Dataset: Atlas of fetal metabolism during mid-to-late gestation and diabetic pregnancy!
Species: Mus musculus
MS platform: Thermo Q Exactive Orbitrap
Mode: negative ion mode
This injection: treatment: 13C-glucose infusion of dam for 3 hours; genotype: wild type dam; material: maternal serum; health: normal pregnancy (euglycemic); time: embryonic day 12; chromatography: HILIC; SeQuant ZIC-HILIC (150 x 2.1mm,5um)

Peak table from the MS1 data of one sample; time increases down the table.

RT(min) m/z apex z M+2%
13.31 470.0066 1.3e4 - -
13.37 336.8970 8.2e4 - -
13.37 320.8944 7.3e4 1 -
13.37 254.9805 5.8e4 - -
13.37 219.9386 3.7e4 - -
13.37 400.8591 1.8e4 - -
13.37 198.9655 1.3e4 - -
13.43 291.0823 4.1e5 1 -
13.43 182.8987 7.8e4 - -
13.43 358.8789 4.1e4 1 -
13.43 313.0641 3.5e4 - -
13.43 380.8601 1.5e4 - -
13.43 282.9097 1.5e4 - -
13.43 221.9347 1.5e4 - -
13.43 458.8371 1.3e4 - -
13.49 182.9915 8.7e4 - -
13.49 182.9380 7.7e4 - -
13.49 136.9605 4.0e4 - -
13.49 184.9347 2.5e4 - -
13.49 300.9017 2.1e4 - -
13.55 118.9499 7.2e4 - -
13.55 360.8865 2.8e4 - -
13.55 319.8977 2.0e4 - -
13.55 357.8824 1.4e4 - -
13.61 335.9006 2.3e4 - -
13.67 286.0120 2.2e4 - -
13.73 182.9543 8.8e4 - -
13.73 168.0485 4.6e4 - -
13.73 337.8972 1.8e4 - -
13.73 432.8968 1.4e4 - -
13.78 260.8726 3.1e5 - -
13.78 398.8226 2.0e5 - -
13.78 118.9406 1.0e5 - -
13.78 182.9551 8.4e4 - -
13.78 378.8417 3.9e4 - -
13.78 358.8490 3.2e4 - -
13.78 198.9074 2.9e4 - -
13.78 442.7864 2.9e4 - -
13.78 276.8465 2.6e4 - -
13.78 342.8637 2.2e4 - -
13.78 400.8241 2.0e4 - -
13.78 298.8282 1.7e4 - -
13.78 493.9411 1.4e4 - -
13.78 388.8183 1.3e4 - -
13.78 297.1517 1.3e4 - -
13.84 182.8966 1.1e5 - -
13.84 282.8545 9.5e4 - -
13.84 809.2524 6.5e4 2 -
13.84 420.8047 5.7e4 - -
13.84 358.8363 3.8e4 - -
13.84 184.8937 3.3e4 - -
13.84 380.8309 3.1e4 - -
13.84 322.8467 2.6e4 - -
13.84 471.9594 2.6e4 - -
13.84 311.1675 2.5e4 - -
13.84 280.8592 2.3e4 - -
13.84 240.8949 2.2e4 - -
13.84 539.1655 2.0e4 - -
13.84 316.8678 1.7e4 - -
13.84 402.8131 1.6e4 - -
13.84 269.2476 1.5e4 - -
13.84 270.9243 1.5e4 - -
13.84 330.9004 1.4e4 - -
13.90 135.9434 2.0e4 - -
13.90 510.8735 1.2e4 - -
13.96 158.9238 2.0e5 - -
13.96 174.9455 1.3e5 - -
13.96 252.9232 5.9e4 - -
13.96 551.9253 2.9e4 - -
13.96 320.8610 2.2e4 - -
13.96 234.9125 2.0e4 - -
13.96 378.7943 1.4e4 - -
14.02 340.8384 3.1e5 - -
14.02 362.8206 1.0e5 - -
14.02 182.9900 8.9e4 - -
14.02 384.8024 3.1e4 - -
14.02 438.8151 2.9e4 - -
14.02 356.8125 2.5e4 - -
14.02 460.7973 2.1e4 - -
14.02 360.8251 2.0e4 - -
14.02 422.8298 1.9e4 - -
14.02 484.8774 1.7e4 - -
14.02 438.8016 1.4e4 - -
14.02 573.9067 1.3e4 - -
14.08 178.9018 1.4e4 - -
14.14 182.9302 4.9e4 - -
14.14 174.9164 2.1e4 - -
14.14 478.7890 1.7e4 - -
14.26 313.0641 3.4e4 - -
14.26 335.0459 2.0e4 - -
14.31 250.0356 8.9e4 - -
14.31 196.9275 3.4e4 - -
14.31 156.9473 1.3e4 - -
14.31 234.9824 1.2e4 - -
14.37 182.9301 5.4e4 - -
14.37 330.9120 1.6e4 - -
14.37 94.9821 1.3e4 - -
14.43 182.9381 7.4e4 - -
14.43 182.8991 5.4e4 - -
14.43 236.9203 2.2e4 - -
